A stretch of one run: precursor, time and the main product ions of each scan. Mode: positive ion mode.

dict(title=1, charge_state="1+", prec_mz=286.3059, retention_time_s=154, peaks=[(107.1062,0.088),(138.0844,0.161),(149.1573,1.000),(159.0458,0.203),(164.1636,0.423),(167.0092,0.141),(170.9965,0.219),(185.1582,0.090),(195.1076,0.275),(242.1768,0.051),(268.0302,0.251),(268.1943,0.126),(272.1873,0.168)])

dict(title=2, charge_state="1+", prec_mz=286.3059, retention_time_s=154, peaks=[(55.0691,0.465),(57.0593,0.269),(57.0862,0.315),(62.0775,0.691),(69.0489,0.289),(71.1043,0.503),(107.1098,0.296),(132.0640,0.284),(133.1166,0.192),(149.1532,0.781),(157.1968,0.215),(172.0922,0.169),(197.1168,0.164),(202.1101,0.246),(210.1112,0.298),(212.1240,0.460),(217.1394,0.165),(226.1515,0.408),(268.1939,0.438),(268.3194,1.000),(269.1918,0.404),(269.3353,0.375)])

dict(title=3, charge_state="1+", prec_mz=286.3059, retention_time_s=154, peaks=[(55.0719,0.281),(57.0880,1.000),(69.0868,0.377),(91.0789,0.228),(93.0893,0.220),(108.0979,0.295),(115.0712,0.154),(122.1136,0.252),(128.0799,0.288),(130.0833,0.446),(148.0527,0.202),(150.0765,0.109),(183.0827,0.195),(184.1007,0.338),(185.0971,0.094),(187.1679,0.101),(195.1234,0.284),(210.1126,0.287),(211.1155,0.204),(242.1540,0.120),(257.1581,0.225),(261.0741,0.116)])

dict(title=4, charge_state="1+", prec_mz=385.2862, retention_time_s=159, peaks=[(156.1333,0.037),(255.1885,0.036),(283.1669,0.064),(341.2808,0.028),(385.2906,1.000)])

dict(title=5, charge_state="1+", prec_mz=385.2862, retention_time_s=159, peaks=[(113.0900,0.062),(133.0341,0.046),(167.1028,0.047),(311.3315,0.080),(326.3337,0.013),(349.2837,0.024),(368.3074,0.015),(385.2913,1.000)])

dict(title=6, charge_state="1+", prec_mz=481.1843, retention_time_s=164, peaks=[(115.0167,0.013),(133.1060,0.006),(200.2031,0.006),(204.1016,0.007),(251.1485,0.026),(335.1153,0.021),(336.1027,0.022),(464.1329,0.021),(466.1913,0.025),(477.5552,0.012),(478.5074,0.006),(481.1886,1.000)])

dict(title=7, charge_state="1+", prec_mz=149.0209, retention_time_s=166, peaks=[(65.0384,0.044),(67.0529,0.105),(89.0573,0.131),(93.0378,0.082),(121.0271,0.095),(122.0558,0.052),(133.0199,0.019),(149.0234,1.000)])

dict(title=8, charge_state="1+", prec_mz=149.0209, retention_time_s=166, peaks=[(51.0217,0.070),(65.0385,1.000),(73.0451,0.252),(77.0370,0.037),(91.0390,0.166)])

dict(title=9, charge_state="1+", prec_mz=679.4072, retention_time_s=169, peaks=[(60.0432,0.012),(242.2786,0.016),(269.1813,0.024),(299.0939,0.015),(352.2403,0.012),(391.1553,0.015),(407.3792,0.022),(414.1421,0.016),(441.4157,0.022),(456.3009,0.023),(483.3926,0.012),(485.1192,0.027),(533.3353,0.016),(544.2488,0.027),(547.1583,0.012),(600.6050,0.022),(636.4088,0.012),(662.3846,0.015),(664.3934,0.012),(665.6714,0.014),(676.7900,0.014),(679.4163,1.000)])

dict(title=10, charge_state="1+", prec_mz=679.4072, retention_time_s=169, peaks=[(55.0536,0.056),(57.0701,0.091),(60.0429,0.102),(70.0668,0.047),(81.0279,0.051),(97.1001,0.042),(105.0755,0.052),(107.0512,0.041),(140.0699,0.046),(201.1950,0.041),(219.1725,0.073),(229.0967,0.039),(237.0916,0.039),(239.2243,0.043),(273.1500,0.042),(280.2528,0.037),(314.3084,0.037),(384.2270,0.043),(406.1815,0.050),(407.1681,0.046),(418.3892,0.046),(679.4127,1.000)])

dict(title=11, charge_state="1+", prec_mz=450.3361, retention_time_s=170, peaks=[(89.0582,0.006),(127.1031,0.006),(149.0519,0.006),(175.1077,0.022),(208.0871,0.010),(223.0569,0.016),(239.1447,0.010),(282.2757,0.007),(284.2928,0.105),(285.3039,0.046),(338.2208,0.024),(367.1830,0.022),(409.3208,0.011),(434.2511,0.010),(435.3704,0.128),(436.2500,0.038),(448.1958,0.007),(448.4444,0.009),(450.3416,1.000)])

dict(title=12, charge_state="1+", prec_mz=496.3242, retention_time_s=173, peaks=[(57.0772,0.008),(88.0737,0.042),(129.0154,0.007),(256.2732,0.049),(257.2614,0.010),(359.3022,0.014),(361.9357,0.008),(496.3308,1.000)])

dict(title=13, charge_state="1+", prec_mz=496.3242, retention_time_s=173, peaks=[(59.0455,0.072),(61.0459,0.036),(69.0688,0.037),(71.0890,0.017),(88.0829,0.018),(99.0765,0.036),(160.1080,0.024),(184.2048,0.036),(207.0224,0.021),(207.1871,0.029),(253.1899,0.025),(256.2648,0.501),(257.2662,0.167),(259.2188,0.033),(311.2836,0.019),(330.2769,0.043),(382.3649,0.031),(423.2143,0.031),(429.7934,0.031),(465.2563,0.019),(478.3121,0.018),(496.3293,1.000)])

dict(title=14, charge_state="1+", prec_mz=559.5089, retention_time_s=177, peaks=[(86.0972,0.104),(150.0626,0.043),(192.9998,0.032),(235.0845,0.025),(256.2595,0.029),(270.2610,0.043),(281.2837,0.063),(281.3015,0.031),(282.2763,0.026),(295.1554,0.008),(372.2208,0.025),(376.3383,0.021),(406.2571,0.012),(423.2553,0.009),(425.2785,0.016),(515.3311,0.049),(542.4329,0.024),(556.3738,0.005),(556.9250,0.005),(556.9868,0.014),(559.5143,1.000)])

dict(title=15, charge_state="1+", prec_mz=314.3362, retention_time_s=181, peaks=[(57.0697,1.000),(57.9628,0.070),(58.0712,0.117),(63.0614,0.072),(71.0836,0.165),(102.0919,0.070),(132.0783,0.131),(187.1393,0.070),(202.0952,0.096),(257.1333,0.110),(289.0980,0.057)])

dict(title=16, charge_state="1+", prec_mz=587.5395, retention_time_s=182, peaks=[(86.9802,0.006),(95.0911,0.016),(137.0935,0.046),(140.0282,0.033),(192.0193,0.009),(210.1285,0.010),(233.1248,0.017),(241.0847,0.014),(293.1262,0.011),(298.2124,0.017),(301.1746,0.009),(363.2438,0.017),(394.2810,0.005),(503.4841,0.011),(527.3230,0.018),(585.5568,0.007),(587.5477,1.000)])

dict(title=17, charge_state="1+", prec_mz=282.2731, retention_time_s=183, peaks=[(128.1069,0.464),(148.0065,0.503),(149.1295,0.344),(153.1251,1.000),(226.2063,0.760),(266.2574,0.346)])

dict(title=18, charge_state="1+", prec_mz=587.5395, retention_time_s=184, peaks=[(57.0165,0.008),(250.1723,0.007),(277.2319,0.030),(479.7736,0.007),(587.5477,1.000)])

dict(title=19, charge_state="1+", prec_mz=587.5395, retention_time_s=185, peaks=[(121.0616,0.075),(309.3282,0.019),(587.5450,1.000)])

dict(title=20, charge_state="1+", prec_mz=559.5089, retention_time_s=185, peaks=[(119.0864,0.015),(149.0935,0.026),(175.1052,0.017),(269.2034,0.032),(293.1973,0.015),(341.0666,0.015),(355.2045,0.021),(444.2891,0.025),(502.3907,0.011),(505.0869,0.015),(541.4387,0.018),(559.5170,1.000)])

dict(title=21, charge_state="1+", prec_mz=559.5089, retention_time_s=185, peaks=[(57.0680,0.134),(70.0613,0.125),(83.0489,0.065),(105.0699,0.062),(120.0440,0.066),(127.0791,0.087),(140.0439,0.087),(149.0949,0.108),(159.0795,0.067),(183.0566,0.199),(188.1192,0.062),(189.1282,0.057),(200.1247,0.214),(212.2389,0.074),(223.0590,0.057),(228.1420,0.089),(251.1762,0.067),(262.0876,0.057),(321.3305,0.108),(394.2203,0.076),(440.3888,0.059),(559.5127,1.000)])

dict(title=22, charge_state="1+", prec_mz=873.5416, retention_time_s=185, peaks=[(157.1242,0.188),(507.3294,0.023),(705.4763,0.053),(740.4329,0.122),(868.9700,0.078),(873.5480,1.000)])

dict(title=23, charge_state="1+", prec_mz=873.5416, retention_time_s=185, peaks=[(107.0680,0.122),(115.0781,0.310),(133.0869,0.103),(192.1024,0.185),(237.1773,0.043),(365.7689,0.080),(447.1141,0.066),(471.2961,0.474),(647.4119,0.191),(688.4805,0.135),(738.3901,0.143),(759.4922,0.054),(781.5095,0.066),(802.5593,0.172),(859.5796,0.139),(869.2247,0.034),(873.5445,1.000)])

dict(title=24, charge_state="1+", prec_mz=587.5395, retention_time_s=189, peaks=[(52.9985,0.014),(57.0696,0.019),(67.0517,0.005),(71.0899,0.016),(99.0419,0.007),(101.0619,0.014),(123.1123,0.009),(173.0961,0.028),(252.2654,0.008),(286.2234,0.011),(293.0490,0.010),(305.1346,0.022),(313.2327,0.009),(327.2982,0.007),(363.1602,0.015),(364.3531,0.018),(443.3277,0.007),(555.5535,0.005),(584.3945,0.006),(585.2224,0.006),(587.5461,1.000)])

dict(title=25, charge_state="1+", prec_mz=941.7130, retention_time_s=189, peaks=[(83.0469,0.020),(242.1813,0.009),(282.3161,0.007),(570.9446,0.018),(789.5241,0.007),(861.6566,0.006),(893.6439,0.019),(910.5379,0.022),(929.3575,0.014),(936.6771,0.006),(937.2482,0.006),(937.6298,0.006),(941.7229,1.000)])

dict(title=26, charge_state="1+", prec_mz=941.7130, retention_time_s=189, peaks=[(85.0998,0.011),(89.0588,0.036),(166.8137,0.023),(223.1568,0.035),(307.7128,0.013),(317.1988,0.020),(373.7679,0.041),(434.2393,0.021),(536.1495,0.013),(571.3282,0.011),(673.5186,0.013),(795.1986,0.014),(874.4669,0.011),(897.5637,0.022),(897.5979,0.014),(926.0547,0.032),(935.7883,0.011),(935.9685,0.015),(936.1593,0.040),(936.4443,0.011),(936.9443,0.016),(941.7194,1.000)])

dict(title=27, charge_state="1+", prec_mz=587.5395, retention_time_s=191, peaks=[(283.9656,0.755),(396.3040,1.000)])

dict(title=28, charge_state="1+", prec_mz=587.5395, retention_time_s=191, peaks=[(81.0328,0.029),(145.1028,0.056),(149.0392,0.016),(292.2926,0.058),(584.4111,0.008),(587.5449,1.000)])

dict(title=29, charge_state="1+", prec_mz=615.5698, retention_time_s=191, peaks=[(313.1487,0.042),(378.2586,0.008),(543.3956,0.013),(549.0038,0.008),(613.5873,0.009),(613.9995,0.010),(615.5785,1.000)])

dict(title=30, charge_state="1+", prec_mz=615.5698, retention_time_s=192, peaks=[(57.0716,0.014),(142.0706,0.011),(185.1879,0.011),(222.7657,0.005),(223.0672,0.010),(243.2269,0.017),(246.2396,0.018),(253.7621,0.005),(266.1770,0.007),(272.9898,0.009),(321.1210,0.006),(345.2721,0.010),(376.2656,0.015),(421.2088,0.008),(471.3799,0.008),(555.4893,0.013),(615.5787,1.000)])

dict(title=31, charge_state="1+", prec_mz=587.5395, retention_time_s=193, peaks=[(542.6302,0.011),(574.0965,0.011),(582.5316,0.007),(585.2052,0.006),(587.5479,1.000)])

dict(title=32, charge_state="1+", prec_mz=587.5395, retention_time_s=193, peaks=[(96.0884,0.025),(202.1613,0.040),(418.2545,0.013),(506.5688,0.011),(572.5860,0.020),(587.5475,1.000)])

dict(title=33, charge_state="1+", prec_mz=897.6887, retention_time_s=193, peaks=[(55.0567,0.019),(370.2647,0.018),(388.2872,0.011),(550.3171,0.023),(615.4467,0.028),(626.8492,0.012),(631.4445,0.025),(700.5528,0.022),(702.5400,0.016),(772.2305,0.017),(791.5070,0.011),(804.1039,0.039),(804.9380,0.027),(893.8943,0.010),(897.6985,1.000)])

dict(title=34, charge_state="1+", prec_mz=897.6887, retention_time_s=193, peaks=[(59.0482,1.000),(311.2959,0.836),(369.2737,0.881),(387.2591,0.602),(388.2928,0.490),(445.1093,0.782),(621.4698,0.853),(763.9036,0.648),(845.3315,0.860),(862.5515,0.699),(880.8688,0.582),(881.7907,0.933),(892.9218,0.822)])

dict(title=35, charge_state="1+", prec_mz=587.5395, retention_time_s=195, peaks=[(59.0482,0.017),(271.2787,0.009),(423.3472,0.013),(544.4351,0.018),(587.5471,1.000)])

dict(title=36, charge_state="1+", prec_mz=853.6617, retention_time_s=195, peaks=[(83.0841,0.006),(693.2834,0.010),(823.4785,0.005),(849.8519,0.006),(853.6707,1.000)])

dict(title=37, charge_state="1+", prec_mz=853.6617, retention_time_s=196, peaks=[(59.0607,0.007),(91.0778,0.017),(117.0864,0.012),(223.0559,0.011),(518.3419,0.007),(685.3940,0.009),(757.3304,0.005),(817.5950,0.005),(850.8906,0.007),(853.6722,1.000)])

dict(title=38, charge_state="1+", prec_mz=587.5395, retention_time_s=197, peaks=[(217.2450,0.005),(250.1725,0.005),(327.1713,0.007),(587.5461,1.000)])

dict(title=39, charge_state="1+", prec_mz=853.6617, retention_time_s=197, peaks=[(334.1386,0.644),(531.3085,0.631),(613.3657,1.000),(727.3640,0.915),(771.4391,0.735),(851.2339,0.423)])

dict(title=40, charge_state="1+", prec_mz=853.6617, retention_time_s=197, peaks=[(59.0497,0.378),(117.0956,0.310),(133.0868,0.645),(164.0347,0.742),(175.0912,0.633),(373.0889,0.724),(373.1328,0.653),(378.7978,1.000),(417.1741,0.858),(446.2009,0.373),(489.2274,0.251),(491.4676,0.386),(526.3796,0.680),(589.3619,0.454),(649.4371,0.605),(818.5450,0.281),(849.7719,0.082),(851.0726,0.252)])

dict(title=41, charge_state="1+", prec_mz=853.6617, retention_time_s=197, peaks=[(59.0476,0.085),(89.0624,0.011),(164.0205,0.063),(256.2744,0.009),(317.2050,0.097),(347.2086,0.018),(355.2009,0.037),(360.1879,0.022),(400.9781,0.015),(447.1510,0.032),(508.3607,0.009),(573.3746,0.034),(573.4880,0.074),(577.4357,0.005),(599.4861,0.027),(699.4370,0.019),(702.2564,0.034),(768.4719,0.021),(813.5788,0.040),(819.5885,0.039),(851.8797,0.011),(853.6729,1.000)])

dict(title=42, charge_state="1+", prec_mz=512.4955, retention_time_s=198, peaks=[(57.0666,0.040),(71.0833,0.025),(88.0793,0.052),(95.0806,0.031),(158.9620,0.039),(160.1115,0.019),(229.2303,0.047),(230.2415,0.036),(232.1653,0.027),(243.1164,0.025),(243.9451,0.033),(251.1735,0.025),(256.2666,0.283),(264.2280,0.026),(274.2765,0.022),(283.2572,0.182),(285.2668,0.025),(298.2704,0.028),(377.3105,0.049),(443.2905,0.035),(450.4693,0.021),(512.5028,1.000)])

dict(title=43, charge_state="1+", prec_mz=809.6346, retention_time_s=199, peaks=[(175.1279,0.006),(360.2433,0.009),(401.9274,0.007),(627.6378,0.005),(809.6456,1.000)])

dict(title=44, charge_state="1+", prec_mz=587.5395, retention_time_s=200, peaks=[(99.0485,0.007),(101.0614,0.050),(277.2115,0.027),(295.2201,0.015),(353.3406,0.009),(359.3053,0.020),(371.0944,0.010),(373.1041,0.006),(427.2697,0.008),(529.4564,0.011),(569.4874,0.013),(572.5025,0.007),(584.2697,0.007),(587.5478,1.000)])

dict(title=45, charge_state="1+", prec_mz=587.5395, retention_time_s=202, peaks=[(148.1082,1.000),(392.6519,0.342),(451.9381,0.313),(480.3439,0.268),(569.5200,0.466),(586.0045,0.191)])

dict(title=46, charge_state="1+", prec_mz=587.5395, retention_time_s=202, peaks=[(157.1165,0.020),(253.1401,0.010),(277.2205,0.006),(305.1707,0.010),(328.3171,0.011),(347.2293,0.016),(414.3372,0.006),(471.2943,0.010),(525.1744,0.005),(571.4810,0.008),(573.3902,0.021),(584.2691,0.012),(584.3855,0.005),(587.5480,1.000)])

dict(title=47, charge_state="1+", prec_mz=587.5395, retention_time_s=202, peaks=[(57.0716,0.058),(80.9503,0.048),(81.0666,0.019),(105.0670,0.013),(138.0589,0.053),(167.0633,0.013),(205.1263,0.017),(213.1607,0.023),(265.2478,0.017),(271.2302,0.055),(282.0503,0.029),(309.3138,0.010),(310.3029,0.027),(318.2072,0.020),(337.3270,0.061),(395.9962,0.026),(587.5448,1.000)])

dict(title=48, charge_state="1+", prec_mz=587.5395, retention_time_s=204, peaks=[(96.0410,0.009),(151.0424,0.008),(250.1725,0.007),(252.1566,0.006),(302.3021,0.010),(309.3284,0.012),(331.1839,0.015),(332.1823,0.006),(333.2040,0.010),(431.2672,0.012),(459.3192,0.022),(584.0604,0.007),(585.0719,0.006),(587.5470,1.000)])

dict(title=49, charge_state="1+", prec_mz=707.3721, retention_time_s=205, peaks=[(57.0314,0.066),(60.0501,0.013),(102.1261,0.028),(409.1263,0.022),(535.0297,0.038),(540.9241,0.014),(552.5259,0.008),(632.4317,0.033),(635.3192,0.025),(641.4871,0.019),(663.4563,0.034),(664.4678,0.013),(664.4858,0.013),(665.4667,0.010),(672.3841,0.020),(692.6591,0.010),(703.0815,0.007),(703.7587,0.016),(704.3459,0.007),(705.4892,0.012),(707.3807,1.000)])

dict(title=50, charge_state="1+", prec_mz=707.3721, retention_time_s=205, peaks=[(59.0469,0.658),(59.0577,0.684),(73.9158,1.000),(115.0756,0.436),(131.0692,0.475),(143.0762,0.390),(175.1271,0.524),(257.2441,0.574),(294.1757,0.520),(308.2339,0.460),(317.1800,0.344),(348.2405,0.725),(356.0732,0.330),(372.0980,0.324),(393.2161,0.815),(410.1200,0.309),(507.3670,0.564),(563.3323,0.457),(663.4437,0.363),(665.4519,0.357),(677.4190,0.394),(689.0056,0.340)])

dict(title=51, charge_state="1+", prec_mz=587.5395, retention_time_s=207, peaks=[(157.1211,0.020),(158.1218,0.007),(159.1549,0.014),(250.1830,0.010),(252.1482,0.006),(522.0480,0.017),(526.4208,0.029),(561.2706,0.010),(587.5458,1.000)])

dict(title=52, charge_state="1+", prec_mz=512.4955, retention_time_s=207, peaks=[(139.1221,0.072),(152.0690,0.012),(198.8625,0.008),(228.2358,0.018),(242.9186,0.030),(252.1836,0.008),(256.2636,0.095),(259.1902,0.013),(283.2614,0.031),(283.8148,0.016),(294.9364,0.010),(377.3204,0.115),(378.3224,0.025),(430.9077,0.005),(439.2234,0.006),(468.5086,0.006),(512.5026,1.000)])

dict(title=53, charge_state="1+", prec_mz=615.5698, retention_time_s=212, peaks=[(575.6902,0.018),(613.0906,0.007),(615.5777,1.000)])

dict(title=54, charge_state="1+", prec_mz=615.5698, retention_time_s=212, peaks=[(57.0353,0.024),(115.0802,0.012),(117.0883,0.020),(135.1251,0.013),(162.0914,0.019),(163.0026,0.015),(175.1310,0.012),(217.1683,0.006),(230.2550,0.020),(244.2205,0.005),(246.2362,0.031),(249.1627,0.024),(287.0898,0.019),(301.2930,0.022),(351.3573,0.005),(376.2705,0.009),(377.2586,0.008),(395.0309,0.009),(559.1053,0.023),(564.3904,0.019),(615.5780,1.000)])

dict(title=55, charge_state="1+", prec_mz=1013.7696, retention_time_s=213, peaks=[(284.2903,0.135),(398.2468,0.076),(448.3379,0.117),(471.2227,0.230),(829.5675,0.148),(909.4786,0.127),(932.1237,0.087),(973.3269,0.023),(975.7382,0.083),(1013.7776,1.000)])

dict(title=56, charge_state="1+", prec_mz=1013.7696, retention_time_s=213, peaks=[(87.0490,0.101),(101.0998,0.126),(137.0976,0.124),(197.1333,0.073),(399.3452,0.048),(402.1389,0.017),(413.1629,0.119),(556.4339,0.031),(571.3364,0.049),(712.8888,0.075),(810.8762,0.064),(857.5710,0.008),(859.6522,0.068),(897.5786,0.058),(906.7910,0.037),(913.7178,0.040),(945.6819,0.032),(984.5782,0.054),(992.6788,0.120),(997.7722,0.056),(998.7820,0.066),(1013.7720,1.000)])

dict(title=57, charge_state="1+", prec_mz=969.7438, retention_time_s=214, peaks=[(703.5040,0.010),(836.8929,0.008),(903.7231,0.007),(964.5241,0.012),(969.7515,1.000)])

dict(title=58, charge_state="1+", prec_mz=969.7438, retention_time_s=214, peaks=[(57.0334,0.033),(81.0695,0.031),(99.0797,0.017),(101.0935,0.032),(117.0909,0.031),(211.1355,0.043),(241.9983,0.029),(291.2081,0.038),(304.9676,0.030),(384.2745,0.024),(395.1345,0.018),(407.0180,0.019),(652.4995,0.030),(713.4333,0.023),(727.5637,0.036),(786.0994,0.027),(809.5991,0.028),(825.5562,0.026),(899.8916,0.024),(963.1588,0.020),(965.0504,0.017),(969.7575,1.000)])

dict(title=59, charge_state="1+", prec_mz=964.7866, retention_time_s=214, peaks=[(58.0383,0.038),(97.0651,0.022),(154.0803,0.014),(311.2929,0.134),(339.3337,0.028),(443.3646,0.023),(506.1032,0.032),(540.0002,0.011),(561.5032,0.011),(959.4781,0.014),(959.6549,0.015),(960.9300,0.007),(961.2623,0.015),(964.7970,1.000)])

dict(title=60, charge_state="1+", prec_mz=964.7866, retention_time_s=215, peaks=[(57.0321,0.074),(175.1358,0.025),(242.2785,0.090),(244.1605,0.050),(305.3035,0.044),(311.2927,0.562),(312.3019,0.064),(312.6884,0.025),(461.4031,0.030),(474.1011,0.051),(600.4867,0.053),(602.3862,0.023),(630.4258,0.039),(675.4502,0.037),(683.4538,0.028),(715.4331,0.043),(762.9002,0.040),(921.7463,0.059),(945.9758,0.052),(947.7944,0.029),(960.1917,0.031),(964.7972,1.000)])

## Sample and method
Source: Antarctic bacteria
Mass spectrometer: Agilent QTOF
Preparation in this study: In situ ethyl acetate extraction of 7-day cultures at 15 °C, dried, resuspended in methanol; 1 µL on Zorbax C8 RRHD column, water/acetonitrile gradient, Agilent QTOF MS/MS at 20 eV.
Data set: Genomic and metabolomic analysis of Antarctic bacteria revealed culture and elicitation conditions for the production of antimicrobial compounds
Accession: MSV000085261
